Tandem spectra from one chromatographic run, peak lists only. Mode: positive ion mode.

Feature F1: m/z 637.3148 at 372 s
Mz = 141.1701 | int = 11 / Mz = 148.1226 | int = 10 / Mz = 189.1643 | int = 13 / Mz = 286.1888 | int = 12 / Mz = 337.0176 | int = 47 / Mz = 393.0872 | int = 39 / Mz = 525.1813 | int = 43 / Mz = 581.2454 | int = 100 / Mz = 582.2495 | int = 36 / Mz = 583.2563 | int = 10

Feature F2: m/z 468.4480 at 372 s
Mz = 311.2969 | int = 42 / Mz = 317.2989 | int = 7 / Mz = 328.3200 | int = 28 / Mz = 329.3230 | int = 9 / Mz = 368.3533 | int = 100 / Mz = 369.3530 | int = 20 / Mz = 394.3457 | int = 7 / Mz = 412.3714 | int = 8 / Mz = 421.3045 | int = 7 / Mz = 468.4425 | int = 30

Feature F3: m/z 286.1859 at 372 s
Mz = 147.0695 | int = 40 / Mz = 175.0622 | int = 73 / Mz = 176.0732 | int = 15 / Mz = 177.0692 | int = 14 / Mz = 186.0571 | int = 100 / Mz = 187.0562 | int = 16 / Mz = 188.0762 | int = 36 / Mz = 200.0839 | int = 18 / Mz = 201.0718 | int = 14 / Mz = 214.0831 | int = 13

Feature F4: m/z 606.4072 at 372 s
Mz = 111.0736 | int = 20 / Mz = 155.0993 | int = 13 / Mz = 341.1824 | int = 13 / Mz = 400.2869 | int = 13 / Mz = 407.2030 | int = 19 / Mz = 484.3101 | int = 16 / Mz = 580.1180 | int = 14 / Mz = 584.8716 | int = 13 / Mz = 604.4156 | int = 13 / Mz = 606.3997 | int = 100

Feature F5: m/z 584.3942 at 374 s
Mz = 99.1207 | int = 8 / Mz = 242.1525 | int = 8 / Mz = 313.1046 | int = 19 / Mz = 383.2064 | int = 13 / Mz = 385.2110 | int = 17 / Mz = 437.3292 | int = 21 / Mz = 563.4449 | int = 9 / Mz = 565.3677 | int = 8 / Mz = 581.3723 | int = 15 / Mz = 584.3856 | int = 100

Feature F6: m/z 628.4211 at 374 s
Mz = 142.0882 | int = 100 / Mz = 144.0781 | int = 90 / Mz = 191.1744 | int = 70 / Mz = 193.1084 | int = 100 / Mz = 212.1480 | int = 70 / Mz = 259.1337 | int = 78 / Mz = 350.2928 | int = 100 / Mz = 399.2679 | int = 65 / Mz = 415.2434 | int = 73 / Mz = 584.3640 | int = 65

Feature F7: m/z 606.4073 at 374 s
Mz = 144.0781 | int = 10 / Mz = 155.1088 | int = 13 / Mz = 210.1104 | int = 16 / Mz = 325.2103 | int = 16 / Mz = 331.0706 | int = 9 / Mz = 346.9485 | int = 16 / Mz = 348.1725 | int = 11 / Mz = 407.2036 | int = 13 / Mz = 603.4215 | int = 11 / Mz = 606.4000 | int = 100

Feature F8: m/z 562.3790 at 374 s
Mz = 163.1474 | int = 42 / Mz = 177.1118 | int = 30 / Mz = 181.1562 | int = 100 / Mz = 203.0927 | int = 33 / Mz = 215.1293 | int = 31 / Mz = 221.1448 | int = 34 / Mz = 245.2272 | int = 37 / Mz = 249.1858 | int = 31 / Mz = 258.1599 | int = 29 / Mz = 357.2343 | int = 33

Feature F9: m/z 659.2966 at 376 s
Mz = 90.9759 | int = 73 / Mz = 140.1421 | int = 84 / Mz = 177.1626 | int = 78 / Mz = 288.1894 | int = 80 / Mz = 313.2202 | int = 49 / Mz = 333.9955 | int = 71 / Mz = 337.0145 | int = 100 / Mz = 380.1801 | int = 60 / Mz = 417.3239 | int = 56 / Mz = 622.4059 | int = 60

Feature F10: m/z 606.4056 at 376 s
Mz = 177.1117 | int = 10 / Mz = 182.0487 | int = 5 / Mz = 341.8264 | int = 4 / Mz = 408.1943 | int = 4 / Mz = 435.2474 | int = 4 / Mz = 525.2016 | int = 4 / Mz = 562.3859 | int = 5 / Mz = 603.4379 | int = 14 / Mz = 604.4296 | int = 4 / Mz = 606.3981 | int = 100

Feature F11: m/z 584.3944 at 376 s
Mz = 144.0807 | int = 55 / Mz = 239.1635 | int = 79 / Mz = 313.2059 | int = 72 / Mz = 368.3547 | int = 45 / Mz = 370.3637 | int = 60 / Mz = 377.2108 | int = 45 / Mz = 385.2257 | int = 100 / Mz = 437.3191 | int = 44 / Mz = 438.3178 | int = 48 / Mz = 565.3586 | int = 59

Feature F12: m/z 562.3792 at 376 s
Mz = 135.1247 | int = 9 / Mz = 163.1473 | int = 9 / Mz = 181.1597 | int = 30 / Mz = 183.1684 | int = 8 / Mz = 184.1186 | int = 9 / Mz = 199.1682 | int = 22 / Mz = 426.2451 | int = 9 / Mz = 486.3888 | int = 8 / Mz = 559.3979 | int = 18 / Mz = 562.3709 | int = 100

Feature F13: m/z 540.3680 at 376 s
Mz = 89.0589 | int = 79 / Mz = 109.1075 | int = 86 / Mz = 211.0908 | int = 93 / Mz = 259.1643 | int = 68 / Mz = 333.1890 | int = 82 / Mz = 374.1516 | int = 79 / Mz = 433.1489 | int = 100 / Mz = 497.3167 | int = 75 / Mz = 537.3221 | int = 89 / Mz = 538.3938 | int = 71

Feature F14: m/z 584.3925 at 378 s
Mz = 258.1565 | int = 23 / Mz = 311.3033 | int = 40 / Mz = 368.3415 | int = 57 / Mz = 369.3570 | int = 27 / Mz = 370.3754 | int = 29 / Mz = 385.2148 | int = 100 / Mz = 386.2208 | int = 45 / Mz = 437.3287 | int = 37 / Mz = 438.3218 | int = 28 / Mz = 582.4655 | int = 30

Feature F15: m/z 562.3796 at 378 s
Mz = 73.0729 | int = 29 / Mz = 125.0931 | int = 31 / Mz = 158.0823 | int = 35 / Mz = 163.1465 | int = 57 / Mz = 166.0912 | int = 34 / Mz = 181.1580 | int = 100 / Mz = 209.1838 | int = 65 / Mz = 288.0426 | int = 31 / Mz = 559.4059 | int = 61 / Mz = 560.4133 | int = 44

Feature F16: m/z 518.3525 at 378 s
Mz = 89.0588 | int = 10 / Mz = 144.0855 | int = 11 / Mz = 175.1152 | int = 9 / Mz = 369.3457 | int = 10 / Mz = 380.2292 | int = 14 / Mz = 389.1931 | int = 10 / Mz = 448.2819 | int = 13 / Mz = 515.3687 | int = 19 / Mz = 516.4032 | int = 11 / Mz = 518.3471 | int = 100

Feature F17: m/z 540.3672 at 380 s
Mz = 133.0946 | int = 82 / Mz = 153.1368 | int = 74 / Mz = 233.2332 | int = 77 / Mz = 265.2534 | int = 85 / Mz = 266.1469 | int = 77 / Mz = 354.3478 | int = 77 / Mz = 358.2339 | int = 100 / Mz = 383.2429 | int = 77 / Mz = 416.5032 | int = 77 / Mz = 428.3063 | int = 80

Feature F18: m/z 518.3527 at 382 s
Mz = 86.0943 | int = 24 / Mz = 89.0647 | int = 22 / Mz = 94.0779 | int = 23 / Mz = 240.2413 | int = 26 / Mz = 243.1386 | int = 24 / Mz = 261.1274 | int = 23 / Mz = 307.2515 | int = 28 / Mz = 426.1719 | int = 32 / Mz = 515.3949 | int = 100 / Mz = 516.3934 | int = 67

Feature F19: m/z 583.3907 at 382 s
Mz = 169.0482 | int = 21 / Mz = 239.1621 | int = 61 / Mz = 311.3033 | int = 29 / Mz = 312.2886 | int = 20 / Mz = 357.1907 | int = 25 / Mz = 368.3516 | int = 80 / Mz = 369.3514 | int = 60 / Mz = 385.2177 | int = 73 / Mz = 386.2122 | int = 21 / Mz = 437.3220 | int = 100

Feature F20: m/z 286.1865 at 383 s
Mz = 146.0625 | int = 13 / Mz = 175.0629 | int = 53 / Mz = 176.0730 | int = 12 / Mz = 186.0553 | int = 100 / Mz = 187.0647 | int = 9 / Mz = 188.0683 | int = 13 / Mz = 189.0811 | int = 25 / Mz = 201.0795 | int = 14 / Mz = 202.0918 | int = 9 / Mz = 272.2009 | int = 20

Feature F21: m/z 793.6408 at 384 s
Mz = 94.0277 | int = 9 / Mz = 178.1223 | int = 13 / Mz = 206.1522 | int = 12 / Mz = 221.1760 | int = 83 / Mz = 222.1800 | int = 24 / Mz = 248.1625 | int = 10 / Mz = 250.1782 | int = 100 / Mz = 251.1838 | int = 16 / Mz = 266.1722 | int = 38 / Mz = 362.2987 | int = 10

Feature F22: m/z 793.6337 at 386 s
Mz = 164.1010 | int = 12 / Mz = 178.1215 | int = 14 / Mz = 206.1480 | int = 14 / Mz = 220.1712 | int = 14 / Mz = 221.1773 | int = 86 / Mz = 222.1757 | int = 12 / Mz = 250.1769 | int = 100 / Mz = 251.1812 | int = 25 / Mz = 266.1827 | int = 18 / Mz = 362.3069 | int = 15

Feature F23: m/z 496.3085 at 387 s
Mz = 89.0587 | int = 75 / Mz = 122.1028 | int = 75 / Mz = 130.1622 | int = 94 / Mz = 182.1516 | int = 97 / Mz = 192.1436 | int = 100 / Mz = 221.1537 | int = 97 / Mz = 313.0100 | int = 81 / Mz = 355.3444 | int = 75 / Mz = 368.3540 | int = 83 / Mz = 457.3559 | int = 92

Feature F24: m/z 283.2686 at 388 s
Mz = 95.0853 | int = 53 / Mz = 102.0933 | int = 63 / Mz = 135.0830 | int = 64 / Mz = 146.0618 | int = 53 / Mz = 175.0619 | int = 100 / Mz = 186.0555 | int = 54 / Mz = 201.0717 | int = 58 / Mz = 226.0988 | int = 78 / Mz = 247.2471 | int = 63 / Mz = 281.2890 | int = 61

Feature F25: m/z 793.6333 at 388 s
Mz = 192.1371 | int = 8 / Mz = 206.1518 | int = 11 / Mz = 220.1689 | int = 13 / Mz = 221.1766 | int = 99 / Mz = 222.1789 | int = 15 / Mz = 248.1638 | int = 7 / Mz = 250.1783 | int = 100 / Mz = 251.1838 | int = 14 / Mz = 266.1730 | int = 24 / Mz = 362.2944 | int = 12

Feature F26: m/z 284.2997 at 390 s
Mz = 88.0750 | int = 7 / Mz = 95.0883 | int = 7 / Mz = 102.0932 | int = 6 / Mz = 175.0629 | int = 8 / Mz = 186.0566 | int = 23 / Mz = 200.0710 | int = 6 / Mz = 226.0975 | int = 25 / Mz = 227.1021 | int = 18 / Mz = 282.1630 | int = 11 / Mz = 284.2959 | int = 100

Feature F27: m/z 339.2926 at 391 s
Mz = 129.0737 | int = 68 / Mz = 159.0615 | int = 100 / Mz = 161.1342 | int = 81 / Mz = 173.1385 | int = 94 / Mz = 202.0852 | int = 65 / Mz = 216.1022 | int = 77 / Mz = 226.0911 | int = 87 / Mz = 255.0654 | int = 87 / Mz = 336.1692 | int = 84

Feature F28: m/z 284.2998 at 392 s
Mz = 88.0750 | int = 4 / Mz = 120.0569 | int = 4 / Mz = 175.0657 | int = 5 / Mz = 183.0607 | int = 4 / Mz = 186.0582 | int = 23 / Mz = 197.0822 | int = 4 / Mz = 226.0973 | int = 15 / Mz = 227.0999 | int = 13 / Mz = 282.1605 | int = 8 / Mz = 284.2964 | int = 100

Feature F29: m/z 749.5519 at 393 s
Mz = 189.1600 | int = 9 / Mz = 193.0724 | int = 8 / Mz = 194.1278 | int = 10 / Mz = 381.3025 | int = 10 / Mz = 385.2344 | int = 69 / Mz = 386.2483 | int = 25 / Mz = 465.3123 | int = 15 / Mz = 466.3197 | int = 8 / Mz = 526.8525 | int = 12 / Mz = 749.5434 | int = 100

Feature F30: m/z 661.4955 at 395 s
Mz = 177.0861 | int = 43 / Mz = 243.1748 | int = 43 / Mz = 287.0160 | int = 46 / Mz = 306.2805 | int = 60 / Mz = 320.9768 | int = 41 / Mz = 333.9924 | int = 71 / Mz = 345.2404 | int = 56 / Mz = 381.3038 | int = 60 / Mz = 412.2865 | int = 54 / Mz = 659.3157 | int = 100

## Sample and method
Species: Pseudomonas aeruginosa
Instrument: microTOF LC
Study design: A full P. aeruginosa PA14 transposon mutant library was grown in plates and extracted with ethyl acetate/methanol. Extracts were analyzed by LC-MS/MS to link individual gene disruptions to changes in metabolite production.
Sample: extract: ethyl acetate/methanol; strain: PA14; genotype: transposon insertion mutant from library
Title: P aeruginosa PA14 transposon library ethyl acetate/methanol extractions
